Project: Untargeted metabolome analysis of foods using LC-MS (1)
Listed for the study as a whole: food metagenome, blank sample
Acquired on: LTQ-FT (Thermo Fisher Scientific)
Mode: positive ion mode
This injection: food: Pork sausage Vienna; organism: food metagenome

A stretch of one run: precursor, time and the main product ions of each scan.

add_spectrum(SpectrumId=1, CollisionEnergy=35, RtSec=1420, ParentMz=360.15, mz=[180.032,247.248,325.046,342.144,343.218], abundance=[4,5,100,27,15])

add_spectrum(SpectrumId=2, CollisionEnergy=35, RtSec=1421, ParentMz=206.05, mz=[145.966], abundance=[100])

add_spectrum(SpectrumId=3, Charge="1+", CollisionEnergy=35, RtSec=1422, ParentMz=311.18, mz=[194.945,196.020,203.048,213.095,214.173,301.734], abundance=[44,51,5,42,100,16])

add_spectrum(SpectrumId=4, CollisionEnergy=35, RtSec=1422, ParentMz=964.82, mz=[268.056,681.749,787.155,831.807,892.765], abundance=[67,74,96,74,100])

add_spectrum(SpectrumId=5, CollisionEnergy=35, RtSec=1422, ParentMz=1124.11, mz=[823.885,992.461,1080.738], abundance=[30,82,100])

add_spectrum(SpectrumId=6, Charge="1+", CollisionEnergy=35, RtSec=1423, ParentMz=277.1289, mz=[110.023,156.012,192.068,215.108,231.148,235.234,259.203], abundance=[10,4,10,13,81,12,100])

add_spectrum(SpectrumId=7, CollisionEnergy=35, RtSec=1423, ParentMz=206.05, mz=[145.911], abundance=[100])

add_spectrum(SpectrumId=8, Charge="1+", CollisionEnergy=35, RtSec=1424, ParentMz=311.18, mz=[116.956,125.941,126.918,195.050,196.019,213.085,214.105,265.240,269.756,293.017], abundance=[5,12,4,33,47,61,100,6,5,12])

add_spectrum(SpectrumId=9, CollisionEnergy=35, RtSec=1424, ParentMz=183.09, mz=[128.936,141.903,146.916,164.912], abundance=[10,43,43,100])

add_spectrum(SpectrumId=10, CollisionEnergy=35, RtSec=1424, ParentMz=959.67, mz=[846.018,859.949,880.499,913.786,941.388], abundance=[6,24,100,12,24])

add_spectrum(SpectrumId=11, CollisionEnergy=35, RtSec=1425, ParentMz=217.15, mz=[71.913,117.947,154.934,171.096,172.945,188.900,198.999], abundance=[100,22,5,77,14,9,98])

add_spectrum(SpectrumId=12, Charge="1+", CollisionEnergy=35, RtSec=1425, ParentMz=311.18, mz=[115.968,117.050,125.895,126.899,194.978,196.037,213.118,214.154,270.083,293.148], abundance=[7,5,20,11,42,55,83,100,6,15])

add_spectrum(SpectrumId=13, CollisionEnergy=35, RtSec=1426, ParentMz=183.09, mz=[128.913,141.847,146.926,164.910], abundance=[9,43,48,100])

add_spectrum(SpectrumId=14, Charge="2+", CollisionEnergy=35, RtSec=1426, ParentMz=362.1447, mz=[229.027,274.115,275.112,284.134,285.236,288.806,296.463,297.718,302.025,304.635,305.264,309.614,344.471,353.437,354.284,422.261,423.332,439.390,576.368,594.179], abundance=[5,20,4,20,11,4,12,10,15,74,15,6,16,100,16,52,14,6,12,5])

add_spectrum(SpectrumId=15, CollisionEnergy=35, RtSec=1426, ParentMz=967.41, mz=[797.457,847.190,868.876,869.648,906.075], abundance=[88,36,24,15,100])

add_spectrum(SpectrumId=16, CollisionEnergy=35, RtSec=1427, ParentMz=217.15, mz=[71.980,118.030,155.008,170.976,173.021,185.063,199.082], abundance=[71,27,7,67,7,4,100])

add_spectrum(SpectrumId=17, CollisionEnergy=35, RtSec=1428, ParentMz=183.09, mz=[128.883,146.951,165.018], abundance=[8,41,100])

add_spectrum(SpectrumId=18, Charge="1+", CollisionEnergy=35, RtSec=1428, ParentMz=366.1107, mz=[348.180,349.111,356.939], abundance=[15,100,5])

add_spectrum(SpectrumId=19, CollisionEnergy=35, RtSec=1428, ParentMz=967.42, mz=[478.361,749.657,812.987,869.003,916.323], abundance=[7,20,100,54,7])

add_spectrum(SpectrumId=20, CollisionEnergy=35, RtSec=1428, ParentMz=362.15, mz=[130.108,148.052,187.213,229.061,267.268,274.241,275.128,284.226,285.113,286.294,287.310,295.858,299.126,302.163,304.814,309.720,322.831,331.099,339.788,346.145,354.278,357.281], abundance=[4,8,6,17,5,40,16,25,17,7,12,5,12,24,100,16,24,11,7,6,29,7])

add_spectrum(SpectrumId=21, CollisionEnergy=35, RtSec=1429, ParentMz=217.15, mz=[71.907,117.996,155.048,171.121,173.126,188.918,194.196,199.074], abundance=[96,32,12,72,6,12,6,100])

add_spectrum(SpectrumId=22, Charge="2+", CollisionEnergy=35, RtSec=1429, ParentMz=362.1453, mz=[229.153,274.251,275.323,284.106,285.060,286.451,287.235,296.197,296.847,302.142,304.644,305.281,309.851,319.984,344.334,345.076,353.443,354.260,422.202,423.283,439.378,576.176], abundance=[15,17,8,17,8,6,6,12,7,11,49,24,13,6,21,8,100,17,53,9,7,10])

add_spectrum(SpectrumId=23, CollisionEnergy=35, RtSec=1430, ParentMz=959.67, mz=[625.074,922.564], abundance=[25,100])

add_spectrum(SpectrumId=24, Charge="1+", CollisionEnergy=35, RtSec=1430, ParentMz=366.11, mz=[349.154,357.249], abundance=[100,9])

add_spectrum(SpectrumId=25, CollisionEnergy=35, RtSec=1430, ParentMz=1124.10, mz=[958.866], abundance=[100])

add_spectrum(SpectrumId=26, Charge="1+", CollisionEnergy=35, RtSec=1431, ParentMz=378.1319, mz=[227.147,231.006,249.093,303.158,360.176], abundance=[5,100,35,10,8])

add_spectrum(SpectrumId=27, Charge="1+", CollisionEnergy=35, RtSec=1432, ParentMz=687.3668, mz=[179.009,207.939,302.163,351.290,368.098,369.297,386.111,389.972,418.359,481.887,483.191,557.981,582.301,589.397,650.932,669.796], abundance=[22,13,21,10,100,24,18,11,15,51,34,9,72,8,19,88])

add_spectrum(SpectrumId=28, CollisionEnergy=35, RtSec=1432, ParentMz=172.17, mz=[70.948,88.009,92.116,115.928,126.014,130.086,130.919,136.025,136.979,143.814,149.035,154.083,155.144], abundance=[5,10,5,8,36,7,100,7,9,22,4,50,5])

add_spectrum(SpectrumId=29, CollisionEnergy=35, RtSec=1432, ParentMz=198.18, mz=[68.960,79.033,80.967,82.932,85.892,92.992,96.951,107.028,109.036,111.032,113.954,120.875,124.016,124.944,128.045,139.121,156.122,156.850,162.975,175.085,179.916,181.124], abundance=[29,25,40,51,25,36,52,51,22,40,41,26,23,29,26,18,28,100,32,26,62,35])

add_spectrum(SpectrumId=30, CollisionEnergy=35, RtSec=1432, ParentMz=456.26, mz=[213.154,254.202,301.958,310.299,311.195,313.375,342.906,351.290,357.938,358.866,384.271,398.711,399.363,407.190,408.354,411.976,431.733,435.281,438.165,443.943,446.702,447.324], abundance=[5,81,7,29,15,9,6,5,4,6,5,100,36,19,16,5,5,7,20,15,11,15])

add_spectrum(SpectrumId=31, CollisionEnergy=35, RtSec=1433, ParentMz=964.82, mz=[696.198,819.597,884.217,905.378,943.744,946.418], abundance=[20,44,100,58,60,17])

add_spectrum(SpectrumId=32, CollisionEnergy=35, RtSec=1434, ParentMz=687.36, mz=[205.061,222.107,258.078,368.237,369.304,386.304,409.203,412.362,413.364,436.440,453.255,546.391,552.405,558.114,564.997,582.321,589.151,616.421,640.963,651.257,669.571,670.653], abundance=[13,7,18,43,6,100,10,19,9,12,8,26,17,16,8,99,9,6,38,10,56,10])

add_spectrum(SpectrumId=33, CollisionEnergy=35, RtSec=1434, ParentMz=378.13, mz=[227.121,231.059,249.091,303.171,359.810,361.005], abundance=[6,100,27,13,9,7])

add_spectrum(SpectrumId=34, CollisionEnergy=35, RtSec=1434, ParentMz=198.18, mz=[68.967,80.916,82.960,93.014,95.028,97.047,99.973,107.090,111.009,114.084,121.098,124.112,127.958,139.112,142.156,151.912,156.116,156.988,163.197,174.993,179.980,180.973], abundance=[25,16,100,23,29,99,37,46,61,31,63,16,41,18,19,30,33,23,48,15,72,41])

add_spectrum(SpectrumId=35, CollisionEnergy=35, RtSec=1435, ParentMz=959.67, mz=[726.450,754.516,836.903,896.883,941.640], abundance=[100,14,53,11,21])

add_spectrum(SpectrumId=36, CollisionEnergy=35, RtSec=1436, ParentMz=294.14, mz=[120.015,130.072,147.003,165.126,249.117,259.185,260.104,276.053,277.172], abundance=[7,8,37,5,14,5,8,27,100])

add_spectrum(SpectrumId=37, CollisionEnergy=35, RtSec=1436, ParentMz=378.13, mz=[231.018,249.075,303.106,360.147,361.150,365.756,368.363], abundance=[100,25,10,6,4,4,6])

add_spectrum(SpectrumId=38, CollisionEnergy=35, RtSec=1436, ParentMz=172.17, mz=[125.898,130.104,130.960,143.945,154.051,155.156], abundance=[8,9,100,6,25,7])

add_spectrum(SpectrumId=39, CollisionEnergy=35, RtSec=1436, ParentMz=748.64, mz=[286.750,306.227,479.166,502.284,582.031,602.411,689.483,703.066], abundance=[47,52,43,29,48,44,100,27])

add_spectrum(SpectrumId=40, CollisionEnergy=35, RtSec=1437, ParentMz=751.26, mz=[439.135,531.124,594.368,632.225,652.831,654.400,693.400,715.260,717.234,733.301,734.022], abundance=[5,31,45,8,5,16,20,76,17,100,11])

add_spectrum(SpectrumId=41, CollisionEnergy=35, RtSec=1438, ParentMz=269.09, mz=[137.012,182.013,213.185,223.091,227.233,227.980,236.206,251.174,260.264], abundance=[100,16,4,14,23,9,5,36,6])

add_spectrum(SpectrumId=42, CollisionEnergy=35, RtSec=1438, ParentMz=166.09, mz=[119.945,148.926], abundance=[100,11])

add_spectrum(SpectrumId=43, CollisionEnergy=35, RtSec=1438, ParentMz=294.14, mz=[130.125,147.074,249.001,259.078,276.089,277.064], abundance=[4,36,10,7,27,100])

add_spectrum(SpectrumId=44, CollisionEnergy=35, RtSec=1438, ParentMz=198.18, mz=[69.039,79.042,81.015,83.009,85.994,92.956,94.973,96.970,106.976,110.950,114.025,121.115,123.022,125.148,128.071,142.113,151.983,156.850,168.022,174.888,180.006,181.066], abundance=[35,11,42,49,9,16,20,51,30,27,14,16,15,18,24,9,18,100,14,16,29,10])

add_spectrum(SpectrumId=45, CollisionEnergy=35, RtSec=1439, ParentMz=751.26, mz=[356.023,494.655,498.794,531.088,624.105,631.994,715.356,733.361], abundance=[35,22,12,10,16,62,23,100])

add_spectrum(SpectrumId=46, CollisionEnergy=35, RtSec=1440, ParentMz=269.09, mz=[136.975,182.007,228.035,240.226,251.156,252.111], abundance=[100,20,5,5,18,7])

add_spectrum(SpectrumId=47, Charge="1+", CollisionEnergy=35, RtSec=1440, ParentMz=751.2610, mz=[632.264,715.367,733.334], abundance=[29,28,100])

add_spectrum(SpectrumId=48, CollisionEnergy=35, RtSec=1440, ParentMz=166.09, mz=[119.949,148.932], abundance=[100,9])

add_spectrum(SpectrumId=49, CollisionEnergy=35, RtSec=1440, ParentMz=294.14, mz=[120.113,130.138,146.991,249.247,258.954,276.067,277.213,285.041], abundance=[5,5,23,5,4,17,100,5])

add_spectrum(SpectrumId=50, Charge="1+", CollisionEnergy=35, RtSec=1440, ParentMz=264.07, mz=[170.064,170.895,228.045,246.001], abundance=[8,16,17,100])

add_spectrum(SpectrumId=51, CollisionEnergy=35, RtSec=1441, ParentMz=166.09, mz=[119.975,148.961], abundance=[100,9])

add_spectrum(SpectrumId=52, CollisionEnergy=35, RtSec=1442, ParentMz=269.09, mz=[137.015,182.135,222.962,228.135,250.058,251.251], abundance=[100,6,7,4,6,38])

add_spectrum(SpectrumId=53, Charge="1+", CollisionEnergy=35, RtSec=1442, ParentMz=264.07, mz=[170.054,170.972,227.992,246.009], abundance=[11,18,17,100])

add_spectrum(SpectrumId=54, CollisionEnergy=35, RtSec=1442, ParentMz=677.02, mz=[305.765,407.877,486.330,496.293,515.352,531.039,544.458,558.383,559.271,579.114,587.444,602.646,635.374,640.824,647.884,657.472,658.725], abundance=[51,23,48,24,91,35,28,100,32,49,36,17,98,55,92,61,65])

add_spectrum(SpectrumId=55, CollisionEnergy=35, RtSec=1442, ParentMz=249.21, mz=[100.915,103.956,114.857,149.990,173.052,175.014,193.211,203.085,205.008,208.054,227.121,228.161,230.994,242.002,242.866], abundance=[6,6,35,5,100,14,5,5,4,24,10,8,25,5,20])

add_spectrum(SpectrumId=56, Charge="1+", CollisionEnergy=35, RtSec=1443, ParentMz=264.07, mz=[170.841,228.015,246.064], abundance=[17,26,100])

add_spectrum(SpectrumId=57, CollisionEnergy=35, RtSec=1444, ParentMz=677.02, mz=[299.110,415.186,477.341,511.031,531.977,543.408,579.348,587.205,590.529,630.635,631.246,640.369,659.022,668.098,670.423], abundance=[6,11,11,37,34,32,37,14,20,37,13,15,49,100,9])

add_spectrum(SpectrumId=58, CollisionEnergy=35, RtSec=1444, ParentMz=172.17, mz=[130.823], abundance=[100])

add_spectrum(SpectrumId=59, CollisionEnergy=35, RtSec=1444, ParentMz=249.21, mz=[117.139,150.025,158.857,172.972,174.882,207.866,230.887,242.966], abundance=[4,4,14,100,8,8,28,16])

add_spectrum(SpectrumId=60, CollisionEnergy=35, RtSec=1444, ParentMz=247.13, mz=[72.012,117.982,184.117,201.099,205.995,210.920,229.025,230.075], abundance=[4,100,7,31,6,5,47,50])

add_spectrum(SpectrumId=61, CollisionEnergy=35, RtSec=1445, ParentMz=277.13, mz=[109.961,156.076,192.160,215.207,231.191,235.145,259.145], abundance=[10,12,6,8,65,8,100])

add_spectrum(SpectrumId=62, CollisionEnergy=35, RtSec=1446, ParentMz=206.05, mz=[145.992], abundance=[100])

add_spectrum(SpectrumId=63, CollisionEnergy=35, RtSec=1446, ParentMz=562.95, mz=[292.870,300.313,301.025,367.414,383.259,408.473,420.976,426.979,444.109,451.133,453.819,457.349,459.155,464.058,467.902,496.272,504.669,522.950,541.706,544.464,545.412,546.606], abundance=[10,81,80,14,34,11,21,24,42,13,76,44,33,21,100,59,46,94,30,69,65,22])
